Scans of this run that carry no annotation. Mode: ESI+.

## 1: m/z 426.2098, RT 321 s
strong (>30%): 426.206
medium (5-30%): 389.726 220.931 357.147 424.188 294.155 191.180 393.136 415.184 294.062 225.075 141.023 209.022 190.169 129.066 170.126 243.173 389.223 143.086 226.954 407.181 340.132

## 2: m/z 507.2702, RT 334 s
strong (>30%): 507.268
medium (5-30%): 251.237 191.063 184.047 422.141 141.073 380.149 343.298 487.325 243.133 269.063 441.210 138.101 184.078 302.187 325.271 445.274 345.284 505.298 288.916 349.171 119.086

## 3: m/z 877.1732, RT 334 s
strong (>30%): 451.079 449.083 413.106
medium (5-30%): 453.074 450.086 415.106 391.126 414.108 452.086 175.033 392.125 875.006
weak (<5%): 355.143 454.078 393.123 188.070 416.101 219.098 370.284 363.124 749.884 301.181

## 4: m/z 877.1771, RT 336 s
strong (>30%): 449.083 451.081 450.086 413.108
medium (5-30%): 452.083 453.080 415.105 355.147 414.106 391.124
weak (<5%): 454.076 206.076 529.278 416.108 417.091 356.157 393.126 105.087 245.947 301.772 134.093 175.034

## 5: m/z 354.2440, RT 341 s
strong (>30%): 354.241
medium (5-30%): 322.213 240.177 198.125 223.184 229.095 185.137 240.210 275.150 147.117 267.173 240.139 279.046 241.999 281.041 218.171 138.024 304.944 173.128 281.248 136.081 145.079

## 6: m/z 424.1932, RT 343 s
strong (>30%): 424.193
medium (5-30%): 209.011 421.225 219.095 338.183 371.227 111.083 170.052 285.160 327.653 141.073 180.049 182.068 323.248 393.150 209.930 421.274 180.068 194.099 276.105 301.167 422.161

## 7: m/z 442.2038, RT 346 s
strong (>30%): 442.202 424.193 286.089
medium (5-30%): 440.183 394.179 425.197 396.203 216.045 371.162 426.194 242.975 223.082 433.212 367.182 440.222 393.110 138.038 350.112 203.037 283.140 177.134 238.098

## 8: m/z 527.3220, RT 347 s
strong (>30%): 527.317
medium (5-30%): 461.167 327.786 145.024 296.101 365.152 209.063 371.169 346.709 401.173 424.175 518.283 462.171 223.062 241.965 372.251 472.834 258.276 485.148 229.047 249.037 406.909

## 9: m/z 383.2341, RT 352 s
strong (>30%): 383.234
medium (5-30%): 168.101
weak (<5%): 294.692 276.148 281.171 325.689 261.153 274.150 147.114 305.211 301.706 121.066 333.184 343.205 252.194 316.202 215.193 285.170 311.165 217.148 326.711 340.706

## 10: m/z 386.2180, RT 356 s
strong (>30%): 383.233 383.735 384.237
medium (5-30%): 321.181 386.219 356.186 139.066 289.190 135.121 251.155 218.070 376.233 121.110 189.093 222.046 281.178 376.746 183.122 247.172 273.182 240.092 181.089

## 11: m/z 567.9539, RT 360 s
strong (>30%): 567.952 565.951 531.970
medium (5-30%): 493.993 529.974 309.061 496.005 497.995 112.022 201.131 461.216 318.079 305.162 532.248 253.089 152.009 226.956 249.021 277.100 460.225 194.064 286.070

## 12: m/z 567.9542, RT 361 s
strong (>30%): 567.951 565.953
medium (5-30%): 529.974 531.974 495.997 533.965 112.021 493.997 530.993
weak (<5%): 114.018 436.042 438.040 460.025 565.366 497.985 535.964 491.083 172.103 495.007 497.000 229.951 166.078

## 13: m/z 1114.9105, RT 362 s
strong (>30%): 567.952 569.949 565.954 571.945 531.973
medium (5-30%): 568.952 570.950 495.998 533.972 532.978 493.997 573.945 529.976 535.965 566.953 572.947 497.989 496.995 438.041 530.983
weak (<5%): 436.042 499.002

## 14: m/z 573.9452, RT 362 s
strong (>30%): 571.947
medium (5-30%): 570.948 573.941 112.023 249.065 535.973 533.965 498.007 499.995 288.111 308.063 389.750 326.080 401.088 163.116 388.255 251.032 457.212 264.162 563.239 226.952 353.105

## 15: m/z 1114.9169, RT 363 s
strong (>30%): 567.951 569.949 565.954 571.948
medium (5-30%): 568.952 531.977 570.952 495.997 566.956 533.975 529.978 532.973 573.945 535.972 494.002 572.953 534.976 530.978
weak (<5%): 497.993 438.037 497.001 499.992

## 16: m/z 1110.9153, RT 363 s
strong (>30%): 567.952 565.953 569.949 531.975
medium (5-30%): 568.957 529.975 533.972 494.002 495.996 571.947 566.953 495.006 497.997 570.952 530.981 308.060 438.038
weak (<5%): 532.972 534.969 497.001 572.945 439.041

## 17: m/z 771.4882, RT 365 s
strong (>30%): 771.485
medium (5-30%): 617.269 226.953 135.116 246.090 450.058 769.135 283.150 424.905 406.239 692.289 514.660 569.937 695.408 223.128 286.165 328.118 637.110 229.143 496.005 201.089 731.586

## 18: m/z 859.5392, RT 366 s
strong (>30%): 859.539
medium (5-30%): 567.954 158.102 495.996 857.469 233.210 359.276 529.978 301.194 792.557 181.086 725.285 177.017 513.265 137.057 257.139 781.311 819.400 278.248 568.958 750.515 290.114

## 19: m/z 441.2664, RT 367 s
strong (>30%): 441.261
medium (5-30%): 194.119 244.972 371.157 375.253 438.199 374.252 376.246 438.759 219.098 209.996 207.002 56.947 153.071 381.127 127.152 209.000 409.237 224.110 145.024 370.828 270.095

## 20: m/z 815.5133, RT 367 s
strong (>30%): 815.513
medium (5-30%): 812.468 444.229 813.451 443.223 164.079 186.097 465.076 195.111 374.231 372.250 294.210 493.167 529.214 598.052 805.925 274.236 788.451 780.446 321.893 713.408 143.111

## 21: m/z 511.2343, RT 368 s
strong (>30%): 313.275 511.228 509.296 239.247 331.289 238.055 333.151 483.282 412.484 220.061 373.173 117.090 312.993 252.099 316.134 507.807 489.695 423.847 287.193 414.185 509.391 218.096

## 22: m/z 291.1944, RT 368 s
strong (>30%): 291.193
medium (5-30%): 289.215 134.080 274.239 229.077 263.283 260.103 273.225 267.088 146.109 158.924 190.030 254.113 267.124 160.133 232.156 246.961 270.138 289.020 289.186 161.980 285.065

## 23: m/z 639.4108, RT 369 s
strong (>30%): 639.405
medium (5-30%): 371.164 149.125 372.190 600.810 346.139 184.074 554.207 622.397 171.060 407.275 497.229 242.969 350.205 504.225 556.224 164.145 208.080 371.223 408.259 637.352 438.234

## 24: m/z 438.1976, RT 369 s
strong (>30%): 374.251 194.115 242.975 244.976
medium (5-30%): 134.098 178.999 143.024 404.226 181.000 195.118 206.997 375.255 405.234 167.085 246.969 152.050 178.070 133.088 339.037 375.302 108.054 138.035

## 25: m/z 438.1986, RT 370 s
strong (>30%): 374.250 194.118 375.256 208.993
medium (5-30%): 371.156 438.199 242.976 331.178 145.019 342.232 195.120 181.000 192.080 246.963 274.130 244.971 404.223 171.102 133.095 150.990 179.002 168.048

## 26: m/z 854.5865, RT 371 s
strong (>30%): 319.131 226.961 309.206 419.185 591.688 158.997 412.064 531.248 247.212 184.077 265.160 516.323 238.934 376.232 412.379 416.220 360.885 773.645 612.240 791.113 372.236 569.944

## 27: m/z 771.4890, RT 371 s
strong (>30%): 771.486
weak (<5%): 337.104 338.105 767.539 296.142 679.533 768.516 382.231 521.154 347.699 258.148 427.209 331.166 422.098 432.871 529.960 619.817 708.256 127.053 226.955 244.133 611.393

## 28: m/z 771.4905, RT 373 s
strong (>30%): 771.487
weak (<5%): 337.103 690.865 301.174 768.524 523.302 216.922 537.907 634.882 689.229 358.364 376.221 601.137 348.279 768.026 200.105 447.032 449.197 524.801 208.040 226.955 365.128

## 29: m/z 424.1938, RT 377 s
strong (>30%): 424.192
medium (5-30%): 310.146 183.098 121.101 147.126 224.133 192.081 222.156 191.175 167.077 185.139 213.939 392.190 421.232 297.146 255.027 371.863 375.086 164.109 119.084 327.137 262.270

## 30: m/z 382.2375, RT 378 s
strong (>30%): 382.235
medium (5-30%): 189.077
weak (<5%): 287.735 214.178 183.122 137.129 302.144 330.218 230.932 313.203 351.128 295.101 324.246 181.963

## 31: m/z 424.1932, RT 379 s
strong (>30%): 424.193
medium (5-30%): 224.112 215.210 219.099 166.070 283.136 369.839 389.073 410.172 96.044 127.033 356.174 308.896 385.177 202.128 296.155 242.977 282.068 288.925 399.209 182.102 209.005

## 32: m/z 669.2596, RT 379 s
strong (>30%): 669.253 582.244 553.241
medium (5-30%): 567.225 554.252 555.249 583.252 565.208 609.225 565.250 568.237 584.269 504.213 540.233 667.243 537.224 474.670 595.222 591.251 257.138 326.921 490.196

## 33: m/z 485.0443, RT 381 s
strong (>30%): 447.067 449.065 485.041 483.044
medium (5-30%): 448.069 450.067 188.052 451.061 134.097 143.025 180.997 179.002
weak (<5%): 452.065 353.135 171.024 145.023 268.135 241.077 425.082 206.998 389.111 147.036

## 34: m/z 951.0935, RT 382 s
strong (>30%): 485.041 487.039 449.065 447.067 486.044 483.043
medium (5-30%): 451.061 450.067 448.071 488.040 489.037 484.044 452.064
weak (<5%): 490.039 188.052 389.111 391.106 241.077 453.068 390.109 392.112 425.086

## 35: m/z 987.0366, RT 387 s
strong (>30%): 487.007 489.005 491.005 389.110 415.052 490.009
medium (5-30%): 488.011 492.007 524.982 391.104 417.053 427.081 390.110 985.023 353.131 528.985 525.028 202.059 188.053 425.085 309.005 453.026

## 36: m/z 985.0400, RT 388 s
strong (>30%): 487.007 489.005 491.004
medium (5-30%): 415.055 389.109 490.010 524.980 417.052 488.013 425.084 492.005 522.985 401.036 353.132 427.083 416.052 391.102 311.122 985.045 188.050 485.056 483.043

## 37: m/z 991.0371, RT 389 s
strong (>30%): 489.008 491.003 528.988 490.011 447.067 526.990 487.009 449.062
medium (5-30%): 415.050 492.008 483.041 389.108 417.054 400.034 493.009 530.993 401.039 485.047 989.027 488.009 524.987 188.054

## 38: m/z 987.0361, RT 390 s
strong (>30%): 489.006 487.009 491.004 389.110 488.012
medium (5-30%): 447.068 490.006 485.045 415.058 526.993 528.990 483.048 492.009 401.039 484.048 522.986 530.988 208.994 985.035 987.036 425.082 449.065

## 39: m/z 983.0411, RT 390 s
strong (>30%): 487.009 489.007
medium (5-30%): 488.014 415.056 389.107 490.009 491.013 390.114 485.044 417.047 425.085 522.984 281.022 400.033 353.134 401.039 202.063 238.040 427.087 447.068 403.036 483.042

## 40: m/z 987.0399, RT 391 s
strong (>30%): 489.004 487.007 447.064 526.995 491.004 490.007 415.050 389.103 528.986 488.013 449.061 492.013
medium (5-30%): 485.048 483.042 524.985 418.056 401.034 425.084 403.045 448.061 427.081 391.105

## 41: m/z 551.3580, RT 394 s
strong (>30%): 551.354
weak (<5%): 485.043 163.025 171.063 451.059 155.070 243.130 396.986 483.044 506.959 287.142 456.736 547.961 154.000 218.023 465.238 476.737 213.111 326.088 415.055 425.214 549.381

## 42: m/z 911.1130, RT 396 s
strong (>30%): 449.062 451.059 413.083 483.046 485.040 453.053 415.082 450.064 447.066
medium (5-30%): 416.083 484.043 487.038 486.042 481.012 448.079 418.082 238.041 488.038 455.050 170.169 484.992 452.057

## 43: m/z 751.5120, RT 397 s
strong (>30%): 751.512
medium (5-30%): 702.928 460.355 707.838 534.805 507.982 494.109 734.407 451.061 223.113 509.036 749.474 195.039 483.034 487.008 563.240 628.943 284.783 289.136 447.070 485.040 641.259

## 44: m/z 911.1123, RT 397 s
strong (>30%): 449.057 451.057 483.042 413.082 485.040 415.078 447.066 450.068
medium (5-30%): 417.078 453.057 414.088 416.082 448.069 454.047 484.050 452.068 486.037 487.043 346.154 839.179 297.699 451.131

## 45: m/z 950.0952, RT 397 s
strong (>30%): 485.042 487.037 449.066 447.065 486.044 483.046
medium (5-30%): 488.038 451.062 484.046 448.071 450.071 489.033 452.058 389.111 453.034 454.065 484.858 429.071
weak (<5%): 353.128 427.085 391.101 455.018

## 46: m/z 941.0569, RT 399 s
strong (>30%): 483.043 447.068 485.043 449.067
medium (5-30%): 484.046 448.070 481.004 486.042 447.026 487.039 450.066 445.027 451.066 391.110
weak (<5%): 238.035 448.031 389.110 446.031 426.073 482.016 427.078 428.098

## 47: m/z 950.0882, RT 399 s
strong (>30%): 485.041 449.064 487.037 447.069
medium (5-30%): 486.046 483.046 450.067 451.060 488.042 448.074 484.050 447.022 490.039 489.039 452.064 391.101 389.107 485.986
weak (<5%): 241.076 453.015 455.020 417.036

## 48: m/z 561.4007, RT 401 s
strong (>30%): 561.400
medium (5-30%): 483.042 485.052 488.014 536.233 259.115 341.802 145.043 446.262 488.969 558.479 450.083 281.104 390.125 451.059 487.004 99.024 559.053 559.557 218.956 325.154 479.353

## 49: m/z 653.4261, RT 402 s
strong (>30%): 653.425
medium (5-30%): 650.883 468.711 372.227 485.091 292.118 636.383 95.087 290.125 300.877 258.184 535.229 613.275 617.967 649.452 268.166 511.329 130.082 316.085 337.109 589.822 650.446

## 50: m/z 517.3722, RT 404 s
strong (>30%): 517.374
medium (5-30%): 364.285 447.057 369.825 514.806 514.878 175.077 294.180 240.124 383.268 453.159 262.935 220.935 353.267 453.171 269.737 331.139 347.118 423.054
weak (<5%): 458.163 385.172 270.090

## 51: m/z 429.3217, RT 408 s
strong (>30%): 429.318
medium (5-30%): 168.045 166.073 185.106 326.101 226.947 186.140 379.734 381.676 416.244 198.066 354.198 427.255 350.891 426.256 426.751 109.101 145.024 197.219 244.966 108.056 220.924

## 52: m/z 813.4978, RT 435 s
strong (>30%): 813.500
medium (5-30%): 655.387 315.104 501.228 275.153 345.266 127.042 358.202 156.040 449.096 810.530 164.122 528.292 581.294 637.393 338.169 357.148 795.472 242.188 226.951 354.224 739.402

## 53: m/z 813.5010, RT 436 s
strong (>30%): 813.492
medium (5-30%): 569.282 525.234 811.485 413.218 739.426 485.238 641.352 453.208 623.337 143.089 429.213 527.276 355.240 311.143 320.088 557.275 637.388 184.044 329.128 531.721 226.080

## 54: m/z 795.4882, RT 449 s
strong (>30%): 795.486
medium (5-30%): 485.039 483.045 581.299 457.206 385.186 447.063 510.263 342.273 373.117 337.105 721.409 136.122 337.231 291.153 551.713 747.134 749.453 164.058 509.391 696.396 164.926

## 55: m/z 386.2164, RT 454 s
strong (>30%): 386.216 354.189 178.069
medium (5-30%): 286.130 153.058 179.071 319.221 355.190 188.065 180.090 309.207 173.138 152.056 256.131 144.081 174.895 344.877 356.192 97.011 184.779 336.179 167.987

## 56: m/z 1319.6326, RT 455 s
strong (>30%): 1319.621 627.340
medium (5-30%): 661.332 631.317 693.293 659.316 258.150 462.261 1291.624 437.147 917.802 1018.472 1017.491 1293.625 1291.802 226.950 662.239 628.331 152.070 1075.593 795.507 429.169

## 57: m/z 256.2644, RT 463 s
strong (>30%): 256.265
weak (<5%): 239.152 190.172 197.247 240.139 124.087 119.086 154.171 165.902 215.124 241.046 217.950 187.174 65.093 179.142 218.099 240.274 131.126 189.172

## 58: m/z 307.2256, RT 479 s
strong (>30%): 307.224
medium (5-30%): 305.159
weak (<5%): 137.977 197.023 272.298 226.002 266.097 268.156 264.910 123.118 300.859 139.181 206.264 294.914 269.903 223.166 290.118 305.212

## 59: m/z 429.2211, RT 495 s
strong (>30%): 429.219
medium (5-30%): 226.950
weak (<5%): 143.089 265.088 191.079 304.165 348.160 164.079 366.975 158.967 236.072 367.764 311.292 223.095 140.037 168.064 189.081 353.258 357.329 359.027 387.264 349.260

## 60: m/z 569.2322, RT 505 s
strong (>30%): 569.230
medium (5-30%): 226.953 362.923 294.927 546.810 369.121 301.156 228.956 431.920 181.092 295.016 398.212 158.966 305.917 369.147 198.058 430.911 469.309 126.037 435.160 499.801 265.899

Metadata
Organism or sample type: Cyanobacteria
Acquired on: maXis
Study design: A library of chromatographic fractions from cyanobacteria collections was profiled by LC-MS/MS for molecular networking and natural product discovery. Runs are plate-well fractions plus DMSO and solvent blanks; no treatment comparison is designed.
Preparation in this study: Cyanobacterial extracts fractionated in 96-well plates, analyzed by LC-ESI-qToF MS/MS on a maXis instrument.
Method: LC-ESI-qToF MS/MS, maXis
Dataset: Cyanobacteria
